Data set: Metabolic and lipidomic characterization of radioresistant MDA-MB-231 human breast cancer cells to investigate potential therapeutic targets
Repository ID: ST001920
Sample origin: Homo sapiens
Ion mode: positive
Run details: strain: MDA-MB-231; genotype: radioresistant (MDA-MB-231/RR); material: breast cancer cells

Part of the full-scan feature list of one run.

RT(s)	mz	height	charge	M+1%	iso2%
39	836.3	1.6e4	-	-	-
39	704.9	1.4e4	-	-	-
39	1042.6	1.4e4	1	104	-
39	747.0	1.3e4	-	-	-
39	790.0	2.4e4	-	-	-
39	768.7	2.3e4	-	-	-
39	639.5	2.0e4	-	-	-
39	577.2	1.8e4	-	-	-
39	1041.1	1.7e4	-	-	-
39	792.9	1.7e4	-	-	-
39	750.3	1.6e4	-	-	-
39	843.7	1.6e4	-	-	-
39	959.9	1.6e4	-	-	-
39	583.0	1.5e4	-	-	-
39	791.6	1.4e4	-	-	-
39	735.3	1.3e4	-	-	-
39	629.1	1.3e4	-	-	-
39	850.3	1.3e4	-	-	-
39	687.4	2.2e4	-	-	-
39	724.2	2.0e4	-	-	-
39	686.5	1.9e4	-	-	-
39	1169.1	1.8e4	-	-	-
39	824.5	1.8e4	-	-	-
39	537.2	1.7e4	-	-	-
39	587.0	1.7e4	-	-	-
39	986.1	1.6e4	-	-	-
39	984.6	1.6e4	-	-	-
39	748.8	1.5e4	-	-	-
39	906.0	1.4e4	-	-	-
39	631.9	1.4e4	-	-	-
39	730.3	1.4e4	-	-	-
39	701.3	1.3e4	-	-	-
39	944.6	1.3e4	-	-	-
39	1059.5	1.2e4	-	-	-
39	910.8	1.2e4	-	-	-
40	579.3	2.4e4	-	-	-
40	707.5	2.2e4	-	-	-
40	586.1	2.2e4	-	-	-
40	735.5	1.9e4	-	-	-
40	687.9	1.8e4	-	-	-
40	774.2	1.8e4	-	-	-
40	707.8	1.7e4	-	-	-
40	1008.5	1.6e4	-	-	-
40	1071.0	1.6e4	-	-	-
40	642.6	1.6e4	-	-	-
40	1086.6	1.4e4	-	-	-
40	1072.3	1.4e4	-	-	-
40	644.7	1.4e4	-	-	-
40	1070.1	1.3e4	-	-	-
40	717.5	1.3e4	-	-	-
40	718.6	2.5e4	-	-	-
40	623.0	2.2e4	-	-	-
40	780.4	2.0e4	-	-	-
40	834.8	1.9e4	1	82	-
40	533.1	1.9e4	-	-	-
40	584.3	1.6e4	-	-	-
40	1113.9	1.5e4	-	-	-
40	836.9	1.4e4	-	-	-
40	765.9	1.3e4	-	-	-
40	1027.2	1.2e4	-	-	-
40	896.3	2.5e4	-	-	-
40	792.4	2.3e4	-	-	-
40	648.7	1.9e4	-	-	-
40	825.6	1.8e4	-	-	-
40	822.1	1.8e4	-	-	-
40	837.4	1.7e4	-	-	-
40	1044.6	1.7e4	-	-	-
40	684.3	1.6e4	-	-	-
40	622.2	1.5e4	-	-	-
40	1103.3	1.5e4	-	-	-
40	987.5	1.5e4	-	-	-
40	467.1	1.3e4	-	-	-
40	470.9	1.3e4	-	-	-
40	832.0	2.6e4	-	-	-
40	508.7	2.6e4	-	-	-
40	578.4	2.5e4	-	-	-
40	811.5	2.4e4	1	65	-
40	643.2	2.2e4	-	-	-
40	722.5	2.0e4	-	-	-
40	1038.9	1.8e4	-	-	-
40	772.4	1.7e4	-	-	-
40	598.5	1.7e4	-	-	-
40	763.5	1.7e4	-	-	-
40	1054.4	1.7e4	-	-	-
40	657.1	1.6e4	-	-	-
40	575.1	1.5e4	-	-	-
40	1015.3	1.5e4	-	-	-
40	596.7	1.4e4	-	-	-
40	523.4	1.4e4	-	-	-
40	769.9	1.2e4	-	-	-
40	920.1	1.2e4	-	-	-
40	790.5	2.6e4	-	-	-
40	777.3	2.4e4	-	-	-
40	613.1	2.4e4	-	-	-
40	747.5	2.0e4	-	-	-
40	823.8	1.9e4	-	-	-
40	685.6	1.7e4	-	-	-
40	598.4	1.7e4	-	-	-
40	848.4	1.6e4	-	-	-
40	597.2	1.6e4	-	-	-
40	1042.2	1.5e4	-	-	-
40	1097.7	1.3e4	-	-	-
40	730.5	2.3e4	-	-	-
40	1008.7	2.2e4	-	-	-
40	834.8	2.1e4	-	-	-
40	796.1	2.0e4	-	-	-
40	504.6	1.9e4	-	-	-
40	616.9	1.8e4	-	-	-
40	671.5	1.5e4	-	-	-
40	847.3	1.5e4	-	-	-
40	1032.3	1.3e4	-	-	-
40	935.7	1.3e4	-	-	-
40	772.2	1.2e4	-	-	-
40	896.6	2.6e4	-	-	-
40	596.0	2.6e4	-	-	-
40	591.8	2.3e4	-	-	-
40	791.3	2.3e4	-	-	-
40	719.2	1.6e4	-	-	-
40	1032.9	1.6e4	-	-	-
40	1170.1	1.6e4	-	-	-
40	825.3	1.6e4	-	-	-
40	480.6	1.4e4	-	-	-
40	605.9	1.3e4	-	-	-
40	638.6	1.3e4	-	-	-
40	612.4	2.2e4	-	-	-
40	986.2	1.9e4	-	-	-
40	580.7	1.7e4	-	-	-
40	1033.5	1.7e4	-	-	-
40	824.1	1.7e4	-	-	-
40	1033.2	1.5e4	-	-	-
40	988.6	1.3e4	-	-	-
40	904.7	1.3e4	-	-	-
40	944.3	1.3e4	-	-	-
40	959.3	1.3e4	-	-	-
41	595.8	2.5e4	-	-	-
41	785.2	2.4e4	-	-	-
41	1046.7	2.4e4	-	-	-
41	532.5	2.1e4	-	-	-
41	687.3	2.0e4	-	-	-
41	1058.7	1.6e4	-	-	-
41	850.8	1.5e4	-	-	-
41	522.8	1.2e4	-	-	-
41	1089.8	1.2e4	-	-	-
41	834.2	2.3e4	-	-	-
41	628.3	2.1e4	-	-	-
41	639.1	1.8e4	-	-	-
41	825.9	1.6e4	-	-	-
41	551.0	1.6e4	-	-	-
41	791.6	1.3e4	-	-	-
41	591.5	1.3e4	-	-	-
41	1071.7	1.2e4	-	-	-
41	1168.0	1.2e4	-	-	-
41	1035.5	2.5e4	-	-	-
41	614.9	2.4e4	-	-	-
41	810.6	2.1e4	-	-	-
41	641.2	2.1e4	-	-	-
41	766.4	1.8e4	-	-	-
41	730.6	1.8e4	-	-	-
41	826.2	1.6e4	-	-	-
41	671.2	1.6e4	-	-	-
41	724.4	1.4e4	-	-	-
41	826.5	1.4e4	-	-	-
41	1038.6	1.3e4	-	-	-
41	1025.8	1.2e4	-	-	-
41	704.5	2.4e4	1	65	-
41	1156.9	1.7e4	-	-	-
41	1017.0	1.6e4	-	-	-
41	1085.3	1.5e4	-	-	-
41	1044.8	1.4e4	-	-	-
41	657.4	1.3e4	-	-	-
41	646.3	1.3e4	-	-	-
41	838.8	1.3e4	-	-	-
41	680.3	1.3e4	-	-	-
41	895.1	2.1e4	-	-	-
41	670.1	1.9e4	-	-	-
41	909.9	1.8e4	1	54	-
41	616.5	1.6e4	-	-	-
41	583.0	1.6e4	-	-	-
41	565.2	1.6e4	-	-	-
41	835.5	1.4e4	-	-	-
41	621.7	1.3e4	-	-	-
41	1157.5	1.3e4	-	-	-
41	987.0	1.2e4	-	-	-
41	805.4	2.3e4	-	-	-
41	1033.4	2.0e4	-	-	-
41	686.1	2.0e4	-	-	-
41	827.1	1.8e4	-	-	-
41	1038.1	1.7e4	-	-	-
41	894.5	1.6e4	-	-	-
41	791.9	1.4e4	1	79	-
41	582.1	1.3e4	-	-	-
41	845.4	1.3e4	-	-	-
41	1056.7	1.2e4	-	-	-
41	581.1	1.2e4	-	-	-
41	684.9	2.5e4	-	-	-
41	782.5	2.5e4	-	-	-
41	797.8	2.5e4	-	-	-
41	687.2	2.0e4	-	-	-
41	685.1	2.0e4	-	-	-
41	780.6	1.8e4	-	-	-
